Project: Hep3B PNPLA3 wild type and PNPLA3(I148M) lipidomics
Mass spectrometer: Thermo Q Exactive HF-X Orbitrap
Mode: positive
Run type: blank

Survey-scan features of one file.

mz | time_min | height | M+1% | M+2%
310.3104 | 16.14 | 2.0e5 | - | -
593.5977 | 16.16 | 7.3e6 | 38 | 9
637.6351 | 16.16 | 8.3e5 | - | -
631.5534 | 16.16 | 2.1e5 | 42 | -
1442.4009 | 16.17 | 3.6e5 | 130 | -
624.6287 | 16.32 | 2.1e5 | - | -
227.0702 | 16.35 | 1.2e6 | - | -
703.6540 | 16.35 | 3.8e5 | - | -
980.2780 | 16.37 | 6.7e6 | 89 | 84
1007.2889 | 16.37 | 1.1e6 | 93 | 97
393.2974 | 16.38 | 2.6e5 | - | -
939.8484 | 16.44 | 3.4e6 | 69 | 27
961.8306 | 16.44 | 7.3e5 | 73 | 30
956.8751 | 16.44 | 7.0e5 | 77 | 29
676.5365 | 16.46 | 2.7e5 | 50 | -
919.8802 | 16.47 | 7.2e5 | 53 | 20
703.6538 | 16.51 | 3.8e5 | - | -
731.6641 | 16.51 | 3.3e5 | - | -
619.5271 | 16.53 | 3.7e5 | 51 | -
965.8634 | 16.56 | 6.9e5 | 71 | -
1517.4205 | 16.65 | 4.3e5 | 138 | 93
1516.4202 | 16.65 | 2.5e5 | - | -
246.1012 | 16.68 | 1.0e6 | - | -
967.8797 | 16.78 | 1.6e7 | 66 | 26
1011.9169 | 16.78 | 3.3e6 | 84 | -
989.8615 | 16.78 | 2.5e6 | 74 | 24
985.9082 | 16.78 | 1.8e6 | 37 | -
1026.9496 | 16.78 | 5.5e5 | - | -
1025.9346 | 16.78 | 3.8e5 | - | -
533.5409 | 16.78 | 2.4e5 | - | -
1041.9298 | 16.78 | 2.2e5 | - | -
947.9110 | 16.80 | 3.6e6 | 72 | 24
991.9490 | 16.80 | 3.8e5 | 82 | -
986.8822 | 16.90 | 4.5e5 | 22 | -
714.6895 | 16.92 | 7.9e5 | 52 | 14
697.6615 | 16.92 | 7.5e5 | 65 | -
677.6917 | 16.92 | 2.9e5 | 51 | -
752.6164 | 16.92 | 2.0e5 | - | -
741.6970 | 16.93 | 3.1e5 | - | -
1054.2966 | 16.98 | 2.7e6 | 100 | 97
